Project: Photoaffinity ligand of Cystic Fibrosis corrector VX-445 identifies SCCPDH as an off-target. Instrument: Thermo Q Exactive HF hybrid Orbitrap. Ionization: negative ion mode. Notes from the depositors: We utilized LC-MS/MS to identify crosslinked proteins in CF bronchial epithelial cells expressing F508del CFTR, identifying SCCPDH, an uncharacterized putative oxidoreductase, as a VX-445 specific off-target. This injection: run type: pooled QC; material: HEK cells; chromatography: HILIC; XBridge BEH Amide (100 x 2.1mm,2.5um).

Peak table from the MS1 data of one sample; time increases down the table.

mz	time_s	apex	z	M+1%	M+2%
268.963	300	1.0e5	-	-	-
156.030	300	9.2e4	-	-	-
175.037	300	5.1e4	-	-	-
270.985	300	2.5e4	-	-	-
188.981	300	4.5e4	-	-	-
466.997	300	2.4e4	-	-	-
115.003	300	6.8e4	-	-	-
403.006	300	3.9e4	-	-	-
424.990	300	3.5e4	-	-	-
568.102	301	8.3e4	1	22	-
393.053	301	8.0e4	1	17	-
242.028	301	8.2e4	-	-	-
273.966	301	6.0e4	-	-	-
131.054	301	5.2e4	-	-	-
173.474	302	4.6e4	-	-	-
174.608	302	4.2e4	-	-	-
132.029	302	3.6e4	-	-	-
139.051	302	3.6e4	-	-	-
590.083	302	2.5e4	-	-	-
264.010	302	7.5e4	-	-	-
331.998	303	2.6e4	-	-	-
259.018	303	3.3e4	-	-	-
415.035	303	3.0e4	-	-	-
231.999	304	2.7e4	-	-	-
243.062	304	7.6e4	-	-	-
325.065	305	5.1e4	-	-	-
160.841	305	1.5e5	-	-	-
347.047	306	5.1e4	-	-	-
187.860	306	3.1e4	-	-	-
130.038	306	2.5e4	-	-	-
280.104	307	8.5e4	-	-	-
257.078	307	7.8e4	-	-	-
255.905	307	5.9e4	-	-	-
213.013	308	9.1e4	-	-	-
253.908	308	8.6e4	-	-	-
430.085	308	5.7e4	1	20	-
308.099	308	1.3e5	1	14	-
227.960	308	4.5e4	-	-	-
247.994	308	3.8e4	-	-	-
295.948	308	3.0e4	-	-	-
217.931	308	2.7e4	-	-	-
196.022	309	2.0e5	-	-	-
185.993	309	7.3e4	-	-	-
162.838	309	1.5e5	-	-	-
164.835	309	4.8e4	-	-	-
157.011	313	2.8e4	-	-	-
116.928	313	4.5e4	-	-	-
102.957	313	3.0e4	-	-	-
180.973	313	2.4e4	-	-	-
151.061	313	1.3e5	-	-	-
187.037	313	8.2e4	-	-	-
276.018	314	9.1e4	-	-	-
198.074	314	9.0e4	-	-	-
197.066	314	8.2e4	-	-	-
146.965	314	4.5e4	-	-	-
361.107	314	4.4e4	-	-	-
429.094	314	2.8e4	-	-	-
248.960	314	2.8e4	-	-	-
344.005	314	2.5e4	-	-	-
317.021	314	2.6e4	-	-	-
350.072	314	3.5e4	-	-	-
282.085	314	1.3e5	1	13	-
217.030	314	8.4e4	-	-	-
242.052	314	5.1e4	-	-	-
265.989	314	2.8e4	-	-	-
71.014	314	2.6e4	-	-	-
189.035	314	2.8e4	-	-	-
174.956	314	2.7e4	-	-	-
293.049	315	4.2e4	-	-	-
106.041	315	7.9e4	-	-	-
231.023	315	7.5e4	-	-	-
204.004	315	2.8e4	-	-	-
326.109	316	1.6e5	1	15	-
116.035	316	8.4e4	-	-	-
98.025	316	6.5e4	-	-	-
315.081	316	5.6e4	-	-	-
104.035	316	2.4e4	-	-	-
214.033	316	1.3e5	-	-	-
269.088	316	5.4e4	-	-	-
74.025	316	4.2e4	-	-	-
132.012	316	3.5e4	-	-	-
367.136	316	3.1e4	-	-	-
109.040	316	2.9e4	-	-	-
179.056	317	1.4e5	1	8	-
331.055	317	4.2e4	-	-	-
310.151	317	2.9e4	-	-	-
208.072	317	2.7e4	-	-	-
214.048	317	4.7e4	1	21	-
225.061	317	4.0e4	-	-	-
266.088	317	2.8e4	-	-	-
465.917	317	2.4e4	-	-	-
230.007	318	1.3e5	-	-	-
481.892	318	5.3e4	-	-	-
397.930	318	4.9e4	-	-	-
565.853	318	4.2e4	-	-	-
649.815	318	3.2e4	-	-	-
733.778	318	2.4e4	-	-	-
793.665	319	2.5e4	1	68	-
835.646	320	2.7e4	1	57	-
106.041	320	7.2e4	-	-	-
877.626	320	2.9e4	1	67	-
128.952	321	6.2e4	-	-	-
802.154	322	6.0e4	-	-	-
128.970	322	3.2e4	-	-	-
676.708	323	2.7e4	-	-	-
758.672	324	1.4e5	-	-	-
720.688	324	1.2e5	-	-	-
636.725	324	1.1e5	-	-	-
1010.556	324	7.5e4	-	-	-
970.076	324	6.0e4	-	-	-
128.598	324	5.9e4	-	-	-
801.155	324	5.7e4	-	-	-
928.096	324	5.7e4	-	-	-
300.878	324	5.6e4	-	-	-
845.133	324	5.5e4	2	141	-
129.321	324	5.1e4	-	-	-
90.010	324	4.1e4	-	-	-
1013.057	324	4.0e4	2	180	-
717.193	324	3.6e4	-	-	-
972.075	324	3.0e4	-	-	-
70.305	324	2.7e4	-	-	-
74.222	324	2.7e4	-	-	-
79.635	324	2.4e4	-	-	-
759.671	324	2.0e5	1	72	31
927.594	324	1.9e5	1	84	38
842.634	324	1.8e5	-	-	-
552.763	324	1.5e5	-	-	-
926.595	324	1.3e5	-	-	-
468.801	324	1.1e5	-	-	-
887.613	324	1.1e5	-	-	-
885.116	324	6.3e4	-	-	-
759.173	324	4.8e4	-	-	-
718.191	324	3.7e4	-	-	-
1014.552	324	2.7e4	-	-	-
803.652	324	1.1e5	-	-	-
888.611	324	1.0e5	1	22	23
384.839	324	9.9e4	-	-	-
675.709	324	5.0e4	-	-	-
804.152	324	2.7e4	-	-	-
1011.556	325	1.2e5	1	84	58
804.650	325	1.2e5	-	-	-
886.115	325	6.7e4	1	82	50
929.095	325	5.1e4	2	140	-
674.710	325	4.8e4	-	-	-
760.172	325	4.6e4	1	77	-
303.350	325	4.5e4	-	-	-
971.075	325	4.1e4	-	-	-
844.134	325	8.6e4	-	-	-
927.097	325	4.3e4	-	-	-
358.851	325	2.9e4	-	-	-
172.985	325	2.5e4	-	-	-
930.094	325	2.4e4	2	151	-
843.135	326	5.4e4	-	-	-
128.598	326	4.7e4	-	-	-
128.986	326	4.6e4	-	-	-
1012.057	326	3.5e4	-	-	-
969.077	328	3.0e4	-	-	-
793.665	329	3.3e4	-	-	-
919.607	329	2.6e4	-	-	-
834.646	329	2.4e4	-	-	-
232.005	329	1.2e5	-	-	-
651.814	329	2.4e4	-	-	-
567.851	330	2.5e4	-	-	-
868.641	330	2.5e4	-	-	-
616.755	330	4.3e4	-	-	-
784.679	330	3.5e4	-	-	-
399.928	330	3.3e4	-	-	-
483.890	330	2.8e4	-	-	-
532.793	331	6.3e4	-	-	-
700.717	331	4.1e4	-	-	-
333.092	331	4.9e4	1	20	-
534.791	331	2.5e4	-	-	-
289.102	331	1.2e5	1	18	-
448.831	331	6.7e4	-	-	-
364.870	332	7.2e4	-	-	-
280.908	332	6.7e4	-	-	-
216.031	332	3.4e4	-	-	-
152.986	332	4.4e4	-	-	-
196.947	333	3.3e4	-	-	-
208.072	333	2.9e4	-	-	-
516.819	333	2.6e4	-	-	-
348.896	333	3.0e4	-	-	-
264.935	334	2.6e4	-	-	-
167.020	334	8.5e4	-	-	-
269.088	335	9.8e4	-	-	-
328.107	335	3.0e4	-	-	-
299.121	335	3.2e4	-	-	-
266.088	335	3.0e4	-	-	-
341.039	335	2.8e4	-	-	-
310.115	335	2.8e4	-	-	-
119.034	335	2.7e4	-	-	-
105.019	336	7.8e4	-	-	-
128.035	336	6.6e4	-	-	-
469.283	336	3.1e4	-	-	-
187.072	336	1.5e5	1	8	-
187.108	336	4.9e4	-	-	-
132.029	337	1.8e5	-	-	-
175.035	337	1.7e5	-	-	-
206.103	337	1.7e5	-	-	-
160.024	337	9.5e4	-	-	-
173.009	337	9.5e4	-	-	-
203.067	337	9.1e4	-	-	-
385.322	337	8.9e4	1	25	-
275.089	337	7.9e4	-	-	-
555.484	337	7.3e4	1	23	-
473.245	337	7.0e4	-	-	-
243.062	337	5.9e4	-	-	-
173.056	337	5.8e4	-	-	-
146.082	337	5.4e4	-	-	-
198.991	337	4.4e4	-	-	-
147.029	337	4.0e4	-	-	-
259.130	337	3.5e4	-	-	-
214.153	337	3.0e4	-	-	-
283.147	337	2.6e4	-	-	-
129.019	337	2.4e4	-	-	-
302.099	338	1.9e5	1	13	-
490.224	338	1.4e5	1	22	-
185.006	338	1.0e5	-	-	-
92.996	338	9.2e4	-	-	-
154.965	338	7.9e4	-	-	-
220.988	338	6.6e4	-	-	-
235.004	338	6.4e4	-	-	-
133.013	338	6.3e4	-	-	-
138.970	338	6.0e4	-	-	-
217.013	338	5.5e4	-	-	-
378.098	338	5.0e4	-	-	-
101.024	338	4.8e4	-	-	-
197.149	338	4.6e4	-	-	-
96.960	338	4.5e4	-	-	-
167.016	338	4.5e4	-	-	-
660.387	338	4.2e4	-	-	-
94.981	338	3.6e4	-	-	-
289.068	338	3.5e4	-	-	-
176.997	338	3.4e4	-	-	-
285.000	338	3.3e4	-	-	-
317.099	338	3.0e4	-	-	-
431.016	338	2.8e4	-	-	-
383.015	338	2.8e4	-	-	-
399.009	338	2.6e4	-	-	-
440.133	338	2.5e4	-	-	-
88.040	338	2.5e4	-	-	-
139.000	338	2.4e4	-	-	-
240.051	339	5.7e4	-	-	-
304.079	339	5.6e4	-	-	-
191.019	339	3.7e4	-	-	-
325.065	339	3.3e4	-	-	-
110.024	339	3.3e4	-	-	-
174.040	339	3.1e4	-	-	-
267.010	339	3.0e4	-	-	-
188.981	339	1.7e5	-	-	-
231.931	339	1.3e5	-	-	-
106.041	339	1.1e5	-	-	-
373.011	339	4.3e4	-	-	-
187.941	339	3.5e4	-	-	-
256.059	339	3.4e4	-	-	-
349.013	339	3.3e4	-	-	-
130.992	339	3.2e4	-	-	-
317.006	339	3.1e4	-	-	-
194.988	339	2.7e4	-	-	-
100.933	339	2.5e4	-	-	-
381.019	339	2.5e4	-	-	-
96.970	340	6.5e4	-	-	-
358.018	340	4.0e4	-	-	-
82.954	340	2.9e4	-	-	-
78.959	340	2.5e4	-	-	-
132.867	340	1.5e5	-	-	-
323.014	340	4.1e4	-	-	-
134.864	341	1.1e5	-	-	-
342.044	341	1.0e5	1	13	-
136.862	341	4.4e4	-	-	-
116.928	341	4.2e4	-	-	-
308.998	342	3.6e4	-	-	-
190.928	343	8.4e4	-	-	-
170.987	343	3.9e4	-	-	-
225.061	344	9.4e4	-	-	-
269.088	344	8.0e4	-	-	-
161.045	344	3.7e4	-	-	-
217.030	345	7.8e4	-	-	-
71.014	345	4.8e4	-	-	-
293.049	345	4.6e4	-	-	-
242.052	346	3.6e4	-	-	-
259.001	346	4.4e4	-	-	-
289.102	347	4.4e4	-	-	-
241.010	347	3.7e4	-	-	-
102.957	347	3.1e4	-	-	-
263.097	347	2.6e4	-	-	-
164.956	349	2.5e4	-	-	-
144.991	349	3.8e4	-	-	-
355.020	349	3.4e4	-	-	-
226.994	349	3.1e4	-	-	-
262.002	349	3.1e4	-	-	-
273.017	349	3.2e4	-	-	-
320.998	349	2.4e4	-	-	-
174.956	350	5.2e4	-	-	-
270.052	351	3.9e4	-	-	-
291.008	351	4.7e4	-	-	-
305.023	353	2.5e4	-	-	-
367.003	354	2.4e4	-	-	-
264.028	354	4.5e4	-	-	-
94.995	354	4.2e4	-	-	-
368.999	354	3.3e4	-	-	-
188.997	354	2.6e4	-	-	-
333.018	354	2.4e4	-	-	-
399.097	354	5.1e4	1	25	-
238.025	354	3.7e4	-	-	-
146.965	354	4.1e4	-	-	-
209.004	354	3.0e4	-	-	-
360.130	354	5.7e4	-	-	-
300.026	354	2.6e4	-	-	-
357.089	354	2.6e4	-	-	-
265.044	355	3.7e4	-	-	-
332.016	355	2.7e4	-	-	-
451.110	355	3.7e4	-	-	-
152.996	355	2.8e4	-	-	-
172.957	356	6.7e4	-	-	-
519.098	356	3.7e4	-	-	-
405.105	356	3.1e4	-	-	-
154.947	356	2.9e4	-	-	-
316.042	356	1.4e5	1	16	-
129.975	356	4.7e4	-	-	-
587.086	356	2.9e4	-	-	-
384.029	357	1.2e5	1	18	-
157.011	357	4.4e4	-	-	-
270.036	357	3.0e4	-	-	-
208.072	357	2.4e4	-	-	-
655.074	357	2.4e4	-	-	-
452.017	357	9.4e4	1	29	-
184.059	357	7.9e4	-	-	-
520.004	357	6.8e4	1	27	-
406.011	357	2.4e4	-	-	-
116.071	358	1.5e5	-	-	-
587.992	358	6.2e4	1	18	-
464.059	358	2.9e4	-	-	-
523.996	358	2.7e4	1	32	-
655.980	358	6.0e4	-	-	-
723.968	358	5.7e4	1	28	-
591.984	358	3.2e4	-	-	-
532.047	358	3.0e4	-	-	-
456.009	358	2.4e4	-	-	-
791.955	359	4.1e4	-	-	-
668.023	359	3.9e4	-	-	-
736.010	359	3.4e4	-	-	-
727.960	359	3.1e4	-	-	-
659.972	359	2.7e4	-	-	-
600.035	359	3.8e4	-	-	-
803.998	359	3.5e4	-	-	-
726.416	359	3.0e4	-	-	-
769.406	359	2.4e4	-	-	-
112.980	360	6.6e4	-	-	-
730.443	360	5.1e4	-	-	-
798.430	360	3.9e4	-	-	-
866.417	360	3.4e4	-	-	-
696.448	360	3.1e4	-	-	-
794.403	360	3.1e4	-	-	-
862.391	360	2.8e4	-	-	-
968.398	360	2.8e4	-	-	-
760.410	360	2.7e4	-	-	-
900.410	360	3.7e4	-	-	-
934.404	360	2.7e4	-	-	-
192.109	360	1.1e5	-	-	-
764.436	360	4.8e4	-	-	-
832.424	361	3.9e4	-	-	-
328.084	361	2.7e4	-	-	-
896.385	361	2.8e4	-	-	-
828.396	361	2.4e4	-	-	-
963.325	361	3.9e4	-	-	-
396.072	362	2.7e4	-	-	-
112.980	362	9.3e4	-	-	-
691.382	363	6.8e4	-	-	-
113.006	363	4.9e4	-	-	-
725.911	363	3.1e4	-	-	-
895.384	364	8.9e4	-	-	-
934.348	364	4.4e4	-	-	-
112.980	365	1.7e5	-	-	-
963.371	365	7.0e4	-	-	-
968.341	365	3.4e4	-	-	-
112.965	365	2.9e4	-	-	-
259.982	365	5.5e4	-	-	-
798.373	365	4.9e4	-	-	-
929.333	365	4.1e4	2	66	-
996.825	366	1.7e5	-	-	-
725.409	366	1.0e5	-	-	-
725.376	366	8.1e4	2	108	-
793.362	366	7.8e4	2	85	-
691.416	366	7.3e4	-	-	-
657.956	366	7.2e4	-	-	-
929.913	366	4.5e4	-	-	-
1042.149	366	3.2e4	-	-	-
1019.834	366	2.6e4	-	-	-
327.970	367	1.0e5	-	-	-
861.390	367	9.7e4	-	-	-
725.944	367	8.5e4	1	20	-
759.369	367	7.2e4	2	66	-
861.924	367	7.2e4	-	-	-
182.043	367	6.9e4	-	-	-
453.993	367	6.2e4	1	27	-
521.981	367	5.5e4	-	-	-
657.388	367	5.3e4	-	-	-
997.896	367	4.3e4	-	-	-
951.500	367	4.2e4	-	-	-
